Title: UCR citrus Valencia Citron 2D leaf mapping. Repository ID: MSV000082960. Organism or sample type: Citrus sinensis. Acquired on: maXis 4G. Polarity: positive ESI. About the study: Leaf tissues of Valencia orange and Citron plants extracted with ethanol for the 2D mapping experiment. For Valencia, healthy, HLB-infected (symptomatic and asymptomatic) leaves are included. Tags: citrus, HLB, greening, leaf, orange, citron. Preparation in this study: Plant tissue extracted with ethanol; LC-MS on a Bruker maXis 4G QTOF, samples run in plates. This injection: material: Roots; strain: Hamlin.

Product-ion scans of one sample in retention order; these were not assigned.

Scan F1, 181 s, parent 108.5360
96.011: 100 | 76.035: 56 | 77.020: 44 | 87.005: 41

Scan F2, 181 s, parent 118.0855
118.086: 100 | 102.015: 9

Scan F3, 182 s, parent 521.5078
207.067: 100 | 498.496: 53 | 507.998: 33 | 507.508: 27 | 219.170: 23
369.115: 20 | 147.044: 19 | 391.137: 19 | 175.036: 18 | 498.988: 16
208.068: 15 | 348.114: 15 | 357.186: 15 | 193.076: 15 | 416.488: 15
177.058: 14 | 271.104: 14 | 354.107: 14 | 348.977: 13 | 453.895: 13
432.089: 13 | 444.150: 13

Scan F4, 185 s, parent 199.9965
199.996: 100 | 158.969: 54 | 158.001: 36 | 175.976: 23 | 179.082: 17
99.081: 16 | 157.960: 16 | 145.064: 15 | 188.035: 15 | 190.065: 14
193.984: 13 | 177.046: 13 | 176.983: 11 | 168.965: 10 | 174.973: 10
119.082: 9 | 194.095: 9 | 194.987: 9 | 134.993: 9 | 157.097: 9
176.010: 9 | 116.975: 9

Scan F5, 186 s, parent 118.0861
118.086: 100 | 117.052: 7 | 118.121: 7 | 117.075: 5

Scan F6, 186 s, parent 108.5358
87.002: 100 | 78.001: 37 | 95.998: 19 | 88.950: 18 | 106.032: 17

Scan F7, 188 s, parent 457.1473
457.146: 100 | 232.070: 38 | 455.192: 7 | 233.075: 6 | 230.057: 6
217.050: 6 | 231.063: 3 | 273.098: 3 | 369.153: 3 | 234.075: 2
123.117: 2 | 232.033: 2 | 353.047: 2 | 116.075: 2 | 156.073: 2
173.119: 2 | 148.080: 2 | 176.045: 2 | 207.055: 2 | 362.981: 2
248.065: 2 | 403.179: 2

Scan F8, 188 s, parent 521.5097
507.497: 100 | 498.489: 49 | 507.995: 45 | 519.114: 37 | 254.119: 27
265.087: 24 | 229.924: 20 | 247.107: 20 | 275.084: 19 | 499.007: 19
179.086: 17 | 428.182: 17 | 147.045: 17 | 207.064: 16 | 228.068: 15
247.936: 15 | 327.025: 14 | 99.050: 14 | 204.074: 14 | 239.210: 13
379.067: 13 | 433.043: 13

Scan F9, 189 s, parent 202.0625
170.041: 100 | 179.045: 88 | 202.059: 82 | 175.041: 44 | 193.059: 37
147.038: 36 | 161.035: 35 | 187.037: 35 | 177.055: 30 | 200.065: 28
177.978: 25 | 179.983: 25 | 184.057: 24 | 193.077: 22 | 153.019: 21
171.037: 20 | 158.010: 20 | 135.117: 19 | 184.962: 19 | 108.088: 18
171.114: 17 | 152.024: 16

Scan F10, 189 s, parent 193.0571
170.047: 100 | 193.058: 75 | 179.049: 67 | 175.037: 58 | 191.055: 51
187.043: 46 | 161.038: 36 | 188.047: 31 | 147.964: 30 | 155.086: 30
185.068: 28 | 159.043: 27 | 181.999: 26 | 128.949: 25 | 121.090: 24
164.943: 23 | 182.052: 20 | 157.066: 19 | 148.039: 10 | 149.936: 10

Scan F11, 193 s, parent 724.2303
701.211: 100 | 702.213: 34 | 439.214: 33 | 413.193: 23 | 703.244: 21
483.204: 20 | 177.057: 16 | 701.150: 16 | 161.128: 15 | 423.196: 15
719.219: 15 | 95.082: 14 | 456.164: 14 | 172.949: 14 | 427.250: 13
449.239: 13 | 537.177: 12 | 202.089: 12 | 369.121: 12 | 578.685: 12
338.052: 11 | 485.172: 11

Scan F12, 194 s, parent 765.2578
701.214: 100 | 702.220: 39 | 719.227: 28 | 483.197: 23 | 703.237: 23
439.218: 18 | 720.225: 16 | 421.204: 16 | 581.170: 16 | 762.286: 16
457.228: 15 | 501.219: 14 | 537.191: 14 | 589.225: 14 | 358.089: 11
539.161: 10 | 641.201: 10 | 485.210: 10 | 367.163: 9 | 477.120: 9
513.137: 9 | 742.268: 9

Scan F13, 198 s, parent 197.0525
174.973: 100 | 170.000: 20 | 176.976: 20 | 167.083: 17 | 178.035: 17
169.132: 17 | 150.023: 16 | 183.043: 16 | 197.056: 16 | 174.034: 15
194.054: 15 | 188.225: 14 | 145.014: 14 | 182.049: 14 | 185.065: 13
184.048: 12 | 132.986: 12 | 138.016: 12 | 116.966: 10 | 133.026: 10
133.994: 10 | 159.012: 10

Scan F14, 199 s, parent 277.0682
240.070: 100 | 205.049: 90 | 252.964: 73 | 234.951: 71 | 231.058: 51
233.072: 34 | 257.974: 31 | 234.086: 27 | 259.094: 23 | 243.052: 18
229.053: 18 | 229.952: 17 | 144.982: 15 | 186.087: 14 | 227.074: 14
177.047: 13 | 207.105: 13 | 275.094: 13 | 256.945: 12 | 219.072: 12
215.052: 12 | 218.056: 12

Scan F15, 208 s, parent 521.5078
498.500: 100 | 507.515: 43 | 498.990: 27 | 315.060: 23 | 207.069: 22
299.044: 19 | 335.150: 19 | 237.105: 18 | 425.151: 18 | 162.142: 17
420.019: 17 | 187.043: 16 | 338.139: 16 | 430.974: 16 | 473.812: 15
205.043: 14 | 207.031: 14 | 339.673: 14 | 224.894: 14 | 285.106: 14
320.045: 14 | 325.158: 14

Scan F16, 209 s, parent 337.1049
337.103: 100 | 312.930: 16 | 299.087: 9 | 305.093: 6 | 233.072: 6
259.099: 6 | 215.020: 4 | 181.099: 4 | 303.120: 4 | 308.907: 4
311.281: 4 | 318.115: 4 | 218.043: 3 | 261.117: 3 | 325.894: 3
95.050: 3 | 204.094: 3 | 227.074: 3 | 246.092: 3 | 227.038: 3
325.037: 3 | 314.917: 3

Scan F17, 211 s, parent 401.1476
212.068: 100 | 230.080: 13 | 213.068: 8 | 212.032: 6 | 340.139: 6
383.151: 6 | 217.087: 6 | 167.068: 5 | 159.079: 5 | 246.044: 5
384.094: 5 | 253.043: 5 | 315.086: 5 | 330.102: 5 | 369.371: 4
259.097: 4 | 308.101: 4 | 174.997: 4 | 193.079: 4 | 304.107: 4
368.117: 4 | 377.010: 4

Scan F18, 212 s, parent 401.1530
401.158: 100 | 212.069: 97 | 383.151: 64 | 217.087: 37 | 247.094: 31
371.148: 28 | 205.084: 26 | 323.130: 26 | 330.105: 24 | 167.072: 21
230.080: 21 | 265.079: 19 | 215.073: 17 | 291.095: 17 | 384.151: 17
292.108: 17 | 315.087: 17 | 276.078: 16 | 286.056: 16 | 116.902: 14
215.033: 14 | 331.117: 14

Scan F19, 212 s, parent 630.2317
212.068: 100 | 441.149: 34 | 230.079: 16 | 213.073: 14 | 442.157: 7
471.234: 4 | 557.251: 4 | 205.089: 3 | 253.093: 3 | 199.953: 3
211.098: 3 | 630.224: 3 | 177.068: 3 | 627.299: 3 | 223.099: 3
381.243: 3 | 443.158: 3 | 537.161: 3 | 617.167: 3 | 227.145: 3
165.071: 2 | 559.057: 2

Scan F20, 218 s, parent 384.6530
384.652: 100 | 363.151: 22 | 314.120: 17 | 229.106: 16 | 198.061: 13
376.149: 12 | 241.060: 11 | 317.022: 11 | 283.087: 11 | 360.246: 11
242.734: 10 | 383.120: 10 | 351.132: 10 | 223.052: 9 | 284.058: 9
189.056: 9 | 374.335: 8 | 115.087: 8 | 147.980: 8 | 242.242: 8
346.106: 8 | 361.995: 8

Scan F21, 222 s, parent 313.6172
149.058: 100 | 229.095: 36 | 259.097: 35 | 238.108: 34 | 241.095: 30
272.093: 30 | 302.113: 29 | 153.004: 27 | 265.161: 27 | 250.105: 27
263.092: 27 | 268.129: 27 | 81.070: 26 | 267.064: 26 | 119.090: 25
214.068: 25 | 134.994: 23 | 235.104: 23 | 183.119: 22 | 295.136: 22
284.097: 20 | 210.079: 20

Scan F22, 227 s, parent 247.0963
189.054: 100 | 247.099: 83 | 131.047: 30 | 229.090: 14 | 244.934: 11
159.042: 10 | 168.003: 10 | 189.006: 10 | 161.812: 9 | 189.024: 9
133.136: 8 | 192.029: 7 | 231.057: 6 | 163.032: 6 | 236.859: 5

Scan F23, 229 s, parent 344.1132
344.111: 100 | 301.060: 19 | 329.089: 16 | 300.049: 13 | 101.071: 11
266.083: 11 | 258.038: 9 | 249.754: 9 | 279.103: 8 | 302.060: 8
314.218: 8 | 283.088: 8 | 193.068: 8 | 316.079: 8 | 271.111: 8
263.090: 7 | 328.198: 7 | 332.109: 7 | 342.129: 7 | 259.109: 7
260.305: 7 | 288.084: 7

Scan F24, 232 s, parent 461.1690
242.079: 100 | 167.069: 9 | 243.080: 8 | 443.194: 8 | 425.208: 8
458.278: 7 | 300.899: 7 | 130.067: 6 | 233.826: 6 | 227.066: 5
183.085: 5 | 319.050: 5 | 413.016: 5 | 445.138: 5 | 202.083: 5
369.145: 5 | 207.141: 5 | 128.063: 5 | 409.173: 5 | 191.086: 4
312.145: 4 | 381.927: 4

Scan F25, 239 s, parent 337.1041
337.104: 100 | 297.906: 6 | 286.046: 6 | 294.912: 5 | 175.020: 5
322.107: 4 | 224.044: 4 | 276.908: 4 | 211.034: 4 | 84.082: 4
311.045: 4 | 296.058: 4 | 281.961: 4 | 302.077: 4 | 314.922: 4
309.910: 3 | 285.056: 3 | 312.942: 3 | 264.096: 3 | 310.903: 3
335.224: 3 | 265.072: 3

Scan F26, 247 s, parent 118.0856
118.087: 100 | 83.923: 12

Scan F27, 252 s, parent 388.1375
388.140: 100 | 316.079: 47 | 273.063: 18 | 317.086: 11 | 258.039: 10
301.056: 9 | 260.871: 9 | 300.056: 8 | 292.927: 8 | 290.887: 8
369.887: 8 | 362.059: 7 | 329.776: 7 | 139.016: 6 | 289.076: 6
316.140: 6 | 265.094: 6 | 309.102: 6 | 386.211: 6 | 242.118: 6
260.924: 6 | 334.859: 6

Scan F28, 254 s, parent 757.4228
757.423: 100 | 644.344: 39 | 373.191: 21 | 245.133: 18 | 626.334: 12
207.061: 12 | 647.593: 11 | 627.307: 11 | 486.261: 11 | 217.129: 11
630.734: 11 | 576.915: 10 | 101.073: 10 | 242.118: 10 | 645.341: 10
458.281: 10 | 493.191: 10 | 616.326: 10 | 262.150: 9 | 475.190: 9
513.254: 9 | 261.028: 9

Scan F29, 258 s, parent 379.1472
347.126: 100 | 316.126: 47 | 307.121: 45 | 177.008: 42 | 219.016: 21
299.115: 21 | 98.975: 20 | 338.123: 17 | 161.052: 12 | 260.116: 12
325.136: 11 | 326.131: 11 | 127.038: 10 | 199.085: 10 | 275.090: 10
348.127: 10 | 233.087: 9 | 329.120: 9 | 172.119: 9 | 291.156: 9
353.214: 9 | 226.075: 9

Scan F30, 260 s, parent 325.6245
291.098: 100 | 282.090: 82 | 207.081: 63 | 264.095: 38 | 255.086: 35
238.100: 31 | 292.105: 30 | 183.077: 29 | 222.042: 29 | 225.080: 29
268.068: 29 | 251.096: 26 | 315.108: 25 | 292.908: 24 | 131.063: 23
157.029: 23 | 222.094: 23 | 239.065: 23 | 251.074: 23 | 264.053: 23
144.982: 21 | 282.321: 21

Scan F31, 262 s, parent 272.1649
188.070: 100 | 257.066: 67 | 203.096: 45 | 122.060: 28 | 242.044: 20
195.062: 14 | 243.029: 12 | 251.946: 12 | 214.052: 11 | 121.060: 11
178.029: 10 | 106.025: 9 | 174.900: 9 | 188.014: 9 | 228.060: 9
212.069: 9 | 214.904: 9 | 252.108: 8 | 124.062: 7 | 189.083: 7
245.035: 7 | 84.960: 7

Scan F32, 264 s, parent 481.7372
481.739: 100 | 472.739: 7 | 473.234: 5 | 457.732: 4 | 466.743: 4
467.228: 4 | 409.698: 4 | 237.090: 4 | 281.149: 4 | 473.736: 3
459.240: 3 | 452.665: 3 | 468.261: 3 | 414.136: 3 | 285.138: 3
329.087: 3 | 339.249: 3 | 472.704: 3 | 441.250: 3 | 469.128: 3
240.760: 3 | 261.152: 3

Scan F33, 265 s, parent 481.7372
481.737: 100 | 472.726: 9 | 459.230: 6 | 466.729: 5 | 328.151: 5
177.051: 4 | 257.127: 4 | 353.167: 4 | 474.736: 4 | 201.113: 4
227.046: 4 | 308.087: 4 | 388.152: 4 | 461.205: 4 | 327.168: 3
175.040: 3 | 334.135: 3 | 345.161: 3 | 469.246: 3 | 379.169: 3
471.139: 3 | 404.061: 3

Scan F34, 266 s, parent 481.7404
436.018: 100 | 241.066: 97 | 269.124: 92 | 228.039: 89 | 298.099: 86
341.984: 86 | 423.066: 86 | 241.095: 78 | 452.727: 78 | 344.674: 76
412.213: 76 | 465.143: 76 | 135.080: 73 | 307.129: 73 | 311.079: 73
368.884: 73 | 430.142: 73 | 470.167: 73 | 85.028: 70 | 200.943: 70
354.881: 70 | 379.129: 70

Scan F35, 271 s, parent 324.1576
105.032: 100 | 308.172: 18 | 95.089: 12 | 281.079: 11 | 202.120: 10
136.081: 9 | 145.068: 9 | 279.915: 9 | 221.040: 8 | 104.942: 8
308.910: 8 | 183.073: 7 | 271.207: 7 | 148.072: 7 | 273.921: 7
120.995: 7 | 251.297: 7 | 264.008: 7 | 261.886: 6 | 282.052: 6
177.024: 6 | 254.085: 6

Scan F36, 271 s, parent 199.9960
199.996: 100 | 176.014: 52 | 158.971: 40 | 157.997: 30 | 176.979: 26
165.058: 15 | 132.995: 11 | 156.962: 11 | 195.002: 10 | 194.910: 10
105.044: 9 | 122.948: 9 | 177.978: 9 | 178.973: 9 | 175.969: 8
125.003: 7 | 135.109: 6 | 135.049: 5

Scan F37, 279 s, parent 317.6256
283.102: 100 | 243.095: 44 | 238.102: 43 | 274.097: 24 | 208.095: 21
255.103: 18 | 291.100: 18 | 295.112: 18 | 284.105: 17 | 252.104: 16
212.096: 16 | 265.084: 13 | 229.099: 12 | 199.068: 12 | 155.053: 12
217.117: 12 | 220.091: 12 | 230.109: 11 | 203.098: 11 | 164.060: 11
181.098: 11 | 176.078: 11

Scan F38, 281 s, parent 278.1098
166.052: 100 | 121.030: 67 | 278.112: 62 | 113.060: 51 | 167.056: 37
236.947: 31 | 253.955: 26 | 221.074: 23 | 234.950: 23 | 235.951: 23
115.073: 20 | 230.927: 16 | 135.115: 14 | 199.113: 14 | 86.069: 14
256.052: 13 | 81.066: 13 | 214.929: 12 | 218.966: 12 | 255.087: 12
255.109: 12 | 244.066: 11

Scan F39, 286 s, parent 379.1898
159.010: 100 | 305.072: 22 | 277.084: 19 | 379.189: 18 | 289.074: 17
95.012: 15 | 235.032: 15 | 294.941: 14 | 361.129: 13 | 285.110: 12
261.101: 12 | 199.150: 11 | 296.170: 11 | 267.055: 11 | 369.379: 11
168.044: 11 | 109.062: 10 | 251.065: 10 | 154.026: 10 | 162.046: 10
318.876: 10 | 334.044: 10

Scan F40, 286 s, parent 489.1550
285.111: 100 | 175.040: 53 | 243.099: 34 | 267.099: 34 | 489.151: 33
187.038: 30 | 464.874: 14 | 286.116: 14 | 241.082: 11 | 201.055: 7
176.043: 6 | 163.038: 6 | 168.072: 6 | 259.103: 6 | 215.074: 5
211.109: 5 | 398.200: 5 | 453.143: 5 | 229.082: 5 | 244.075: 5
261.115: 5 | 268.108: 5

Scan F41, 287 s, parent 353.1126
353.112: 100 | 298.057: 27 | 323.067: 20 | 295.069: 14 | 333.068: 8
338.096: 6 | 306.062: 4 | 257.054: 4 | 325.121: 4 | 210.109: 3
243.074: 3 | 303.194: 3 | 299.057: 3 | 252.055: 2 | 310.055: 2
260.074: 2 | 271.079: 2 | 294.095: 2 | 251.059: 2 | 84.958: 2
300.063: 2 | 133.061: 2

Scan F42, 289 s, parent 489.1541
285.112: 100 | 175.039: 65 | 267.103: 60 | 243.102: 60 | 425.194: 38
187.037: 30 | 241.084: 22 | 453.138: 19 | 471.203: 18 | 123.079: 15
176.041: 15 | 201.052: 13 | 185.051: 13 | 428.204: 12 | 161.061: 11
227.072: 11 | 242.091: 11 | 428.856: 11 | 472.201: 11 | 199.082: 11
213.048: 11 | 269.112: 10

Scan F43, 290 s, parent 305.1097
282.094: 100 | 294.108: 23 | 283.100: 19 | 251.103: 17 | 95.010: 16
273.070: 16 | 161.060: 14 | 129.995: 13 | 259.091: 12 | 266.109: 11
189.090: 11 | 181.014: 11 | 280.044: 11 | 173.100: 10 | 237.074: 10
263.110: 10 | 110.971: 10 | 143.042: 10 | 235.116: 10 | 280.991: 10
293.083: 10 | 296.112: 10

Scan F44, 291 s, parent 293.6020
282.093: 100 | 226.065: 18 | 152.034: 15 | 216.147: 14 | 221.094: 14
198.081: 13 | 80.024: 12 | 137.054: 12 | 219.045: 12 | 269.103: 12
97.990: 11 | 211.021: 11 | 173.135: 10 | 277.133: 10 | 248.068: 10
154.988: 10 | 193.086: 10 | 219.113: 10 | 292.034: 10 | 205.074: 9
215.082: 9 | 217.159: 9

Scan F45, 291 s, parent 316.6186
282.095: 100 | 294.103: 14 | 273.084: 13 | 149.061: 11 | 291.101: 8
259.097: 6 | 283.088: 5 | 284.096: 4 | 296.107: 4 | 150.064: 4
212.079: 4 | 251.094: 4 | 229.097: 4 | 285.098: 4 | 185.073: 4
246.080: 4 | 210.083: 4 | 207.031: 3 | 194.074: 3 | 223.149: 3
268.096: 3 | 258.111: 3

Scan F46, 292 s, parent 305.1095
303.105: 100 | 282.091: 54 | 288.083: 40 | 294.104: 26 | 266.109: 21
273.051: 17 | 200.048: 14 | 247.085: 14 | 287.076: 14 | 161.057: 13
275.061: 13 | 143.094: 11 | 271.083: 11 | 180.035: 11 | 195.117: 11
230.051: 11 | 215.070: 11 | 216.062: 11 | 97.021: 10 | 219.071: 10
259.017: 10 | 286.070: 10

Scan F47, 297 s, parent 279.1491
144.081: 100 | 279.152: 50 | 148.080: 11 | 266.069: 8 | 136.078: 7
205.112: 6 | 143.078: 6 | 257.076: 5 | 105.014: 5 | 145.083: 5
247.107: 5 | 255.101: 5 | 106.037: 5 | 117.067: 4 | 115.054: 4
143.165: 4 | 154.950: 4 | 234.949: 4 | 149.028: 4 | 241.070: 4
250.110: 4 | 260.969: 4

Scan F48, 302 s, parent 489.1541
285.112: 100 | 175.039: 45 | 243.101: 43 | 267.101: 33 | 286.116: 18
428.853: 13 | 241.087: 11 | 287.119: 11 | 123.079: 10 | 163.042: 9
187.036: 8 | 464.869: 8 | 446.868: 8 | 213.052: 7 | 244.108: 7
268.099: 6 | 214.061: 6 | 173.055: 6 | 427.242: 5 | 201.055: 5
430.847: 5 | 173.096: 5

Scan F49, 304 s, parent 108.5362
95.032: 100 | 87.004: 62 | 105.018: 42

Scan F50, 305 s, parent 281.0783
219.101: 100 | 220.104: 73 | 279.127: 27 | 174.070: 24 | 177.052: 19
90.979: 17 | 278.028: 15 | 175.069: 14 | 178.045: 12 | 254.049: 12
262.118: 12 | 171.076: 12 | 177.092: 12 | 275.020: 11 | 208.089: 10
200.036: 9 | 257.003: 9 | 202.119: 9 | 262.053: 9 | 262.078: 9
175.117: 8 | 191.054: 8

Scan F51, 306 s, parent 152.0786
129.061: 100 | 152.079: 95 | 117.042: 58 | 138.068: 51 | 146.030: 38
138.023: 30 | 125.007: 28 | 120.054: 25 | 147.017: 25 | 119.042: 24
131.070: 22 | 132.037: 22 | 110.036: 22 | 116.932: 21 | 101.030: 19
128.017: 17 | 117.149: 16 | 97.991: 13

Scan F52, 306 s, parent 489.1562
285.109: 100 | 267.099: 32 | 175.039: 28 | 243.102: 20 | 286.115: 16
189.053: 6 | 242.086: 6 | 123.084: 5 | 244.106: 5 | 163.039: 5
464.873: 5 | 173.066: 5 | 368.891: 5 | 215.073: 4 | 254.151: 4
159.040: 4 | 191.035: 4 | 239.071: 4 | 235.138: 4 | 487.147: 4
95.088: 3 | 471.141: 3

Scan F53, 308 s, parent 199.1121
174.973: 100 | 176.973: 52 | 157.072: 21 | 129.071: 21 | 157.998: 17
159.967: 17 | 175.972: 17 | 170.033: 13 | 192.992: 13 | 138.956: 10
152.957: 10 | 129.042: 10 | 140.961: 9 | 141.076: 9 | 167.032: 9
156.869: 9 | 177.047: 8 | 125.006: 8 | 176.010: 8 | 170.067: 7
122.948: 7 | 128.061: 7

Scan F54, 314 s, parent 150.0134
150.013: 100 | 132.007: 27 | 128.012: 18 | 127.001: 14 | 99.004: 14
146.031: 4

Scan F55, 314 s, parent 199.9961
199.995: 100 | 176.983: 52 | 176.016: 28 | 158.002: 28 | 194.990: 22
165.090: 20 | 158.031: 15 | 158.975: 15 | 170.960: 14 | 138.028: 12
84.957: 11 | 106.992: 11 | 160.123: 10 | 174.979: 10 | 157.974: 9
175.969: 9

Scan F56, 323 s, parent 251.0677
251.067: 100

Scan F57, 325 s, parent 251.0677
251.068: 100 | 131.049: 1

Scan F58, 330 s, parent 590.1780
476.139: 100 | 371.104: 76 | 266.070: 59 | 380.109: 25 | 257.064: 24
275.075: 21 | 477.142: 17 | 229.087: 16 | 303.054: 16 | 362.099: 16
372.106: 8 | 365.107: 8 | 285.043: 8 | 211.075: 5 | 248.060: 5
496.654: 4 | 175.039: 4 | 267.073: 3 | 363.104: 3 | 381.114: 3
230.089: 3 | 321.065: 3

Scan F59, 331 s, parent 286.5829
266.070: 100 | 275.076: 85 | 257.067: 28 | 229.085: 16 | 285.039: 12
273.068: 9 | 159.043: 6 | 267.089: 6 | 179.052: 6 | 267.070: 6
230.054: 5 | 261.015: 5 | 153.070: 4 | 248.306: 4 | 170.108: 4
266.270: 4 | 274.069: 4 | 233.057: 4 | 140.011: 4 | 183.072: 4
244.929: 4 | 255.055: 4

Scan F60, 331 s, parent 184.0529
170.040: 100 | 161.036: 48 | 179.047: 43 | 152.031: 31 | 159.972: 17
173.047: 17 | 175.060: 15 | 182.047: 11 | 162.038: 9 | 141.956: 8
157.064: 7 | 86.113: 6 | 170.196: 6 | 173.102: 5 | 107.053: 5
141.066: 5 | 97.969: 4 | 129.062: 4 | 171.041: 4 | 171.933: 4
175.927: 4 | 154.074: 4
